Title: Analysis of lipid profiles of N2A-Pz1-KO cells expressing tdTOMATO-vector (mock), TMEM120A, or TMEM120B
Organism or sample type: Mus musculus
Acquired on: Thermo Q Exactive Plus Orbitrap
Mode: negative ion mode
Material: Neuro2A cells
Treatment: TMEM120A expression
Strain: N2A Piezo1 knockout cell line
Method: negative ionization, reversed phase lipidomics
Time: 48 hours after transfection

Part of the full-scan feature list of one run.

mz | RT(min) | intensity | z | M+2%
286.0390 | 19.55 | 1.2e5 | - | -
342.9941 | 19.59 | 1.5e5 | - | -
286.0389 | 19.65 | 1.2e5 | - | -
217.0030 | 19.68 | 1.1e5 | - | -
286.0390 | 19.70 | 1.2e5 | - | -
481.2546 | 19.70 | 7.3e4 | - | -
318.9497 | 19.70 | 5.6e4 | - | -
445.0634 | 19.72 | 4.1e4 | - | -
239.1289 | 19.76 | 6.9e4 | - | -
286.0390 | 19.84 | 1.4e5 | - | -
396.1461 | 19.87 | 5.5e4 | - | -
239.0954 | 19.89 | 4.3e4 | - | -
239.0953 | 19.93 | 5.1e4 | - | -
286.0390 | 19.94 | 1.2e5 | - | -
239.1290 | 19.94 | 6.7e4 | - | -
217.0286 | 19.99 | 5.4e4 | - | -
239.1289 | 20.03 | 7.3e4 | - | -
286.0390 | 20.04 | 1.2e5 | - | -
257.2398 | 20.05 | 8.5e4 | - | -
407.1873 | 20.09 | 9.8e4 | - | -
239.1289 | 20.10 | 5.8e4 | - | -
366.2705 | 20.13 | 1.2e5 | - | -
239.1289 | 20.13 | 7.0e4 | - | -
239.0956 | 20.13 | 5.4e4 | - | -
432.0289 | 20.13 | 5.0e4 | - | -
286.0390 | 20.21 | 1.2e5 | - | -
257.2399 | 20.21 | 8.4e4 | - | -
286.0390 | 20.27 | 1.2e5 | - | -
452.0162 | 20.28 | 1.1e5 | - | -
421.2030 | 20.28 | 7.1e4 | - | -
239.1290 | 20.29 | 7.0e4 | - | -
405.0099 | 20.31 | 4.9e4 | - | -
239.0955 | 20.34 | 5.0e4 | - | -
286.0390 | 20.36 | 1.3e5 | - | -
205.0368 | 20.37 | 5.5e4 | - | -
239.0956 | 20.41 | 4.9e4 | - | -
260.9911 | 20.42 | 1.3e5 | - | -
511.0572 | 20.42 | 8.4e4 | - | -
593.0603 | 20.42 | 4.3e4 | - | -
239.1289 | 20.45 | 6.6e4 | - | -
429.0546 | 20.51 | 1.5e5 | - | -
348.0545 | 20.52 | 6.7e4 | - | -
341.9116 | 20.53 | 3.9e4 | - | -
239.0956 | 20.54 | 5.0e4 | - | -
286.0390 | 20.56 | 1.2e5 | - | -
239.1290 | 20.56 | 6.5e4 | - | -
347.1508 | 20.60 | 9.7e4 | - | -
239.0956 | 20.61 | 4.8e4 | - | -
475.1747 | 20.64 | 4.1e4 | - | -
286.0390 | 20.65 | 1.2e5 | - | -
257.2398 | 20.73 | 6.8e4 | - | -
509.2858 | 20.73 | 6.3e4 | 1 | -
286.0390 | 20.75 | 1.3e5 | - | -
393.1716 | 20.76 | 1.1e5 | - | -
239.1289 | 20.78 | 6.6e4 | - | -
285.2711 | 20.85 | 1.0e5 | - | -
239.1289 | 20.85 | 6.1e4 | - | -
379.1560 | 20.85 | 5.0e4 | - | -
239.0955 | 20.89 | 4.5e4 | - | -
316.9787 | 20.94 | 5.1e4 | - | -
306.9720 | 20.95 | 3.9e4 | - | -
285.2711 | 20.95 | 8.7e4 | - | -
239.0955 | 20.99 | 4.6e4 | - | -
426.9944 | 20.99 | 4.1e4 | - | -
263.9656 | 21.01 | 4.8e4 | - | -
239.1290 | 21.01 | 6.1e4 | - | -
447.2703 | 21.03 | 1.5e5 | - | -
410.1618 | 21.03 | 4.3e4 | - | -
257.2399 | 21.06 | 7.8e4 | - | -
302.9942 | 21.07 | 5.2e4 | - | -
239.1289 | 21.17 | 6.1e4 | - | -
286.0390 | 21.18 | 1.4e5 | - | -
257.2399 | 21.18 | 8.9e4 | - | -
239.0956 | 21.18 | 5.7e4 | - | -
344.9911 | 21.24 | 6.8e4 | - | -
239.1289 | 21.24 | 5.8e4 | - | -
204.0000 | 21.27 | 5.2e4 | - | -
239.0955 | 21.27 | 4.6e4 | - | -
241.2174 | 21.27 | 1.6e5 | - | -
370.0131 | 21.29 | 1.5e5 | - | -
239.0956 | 21.31 | 4.9e4 | - | -
239.1290 | 21.33 | 6.2e4 | - | -
347.0511 | 21.34 | 3.0e5 | - | -
705.9216 | 21.35 | 5.1e4 | - | -
286.0390 | 21.36 | 1.3e5 | - | -
345.0845 | 21.36 | 5.3e4 | - | -
286.0390 | 21.39 | 1.2e5 | - | -
419.2390 | 21.46 | 1.8e5 | 1 | -
236.9713 | 21.49 | 7.4e4 | - | -
427.9718 | 21.49 | 6.7e4 | - | -
286.0390 | 21.52 | 1.2e5 | - | -
239.0955 | 21.55 | 5.0e4 | - | -
345.0440 | 21.56 | 9.6e4 | - | -
286.0390 | 21.58 | 1.3e5 | - | -
345.9686 | 21.58 | 7.1e4 | - | -
239.0954 | 21.62 | 4.8e4 | - | -
448.2737 | 21.62 | 4.4e4 | - | -
234.9758 | 21.63 | 1.6e5 | - | -
239.1290 | 21.63 | 6.5e4 | - | -
286.0390 | 21.64 | 1.1e5 | - | -
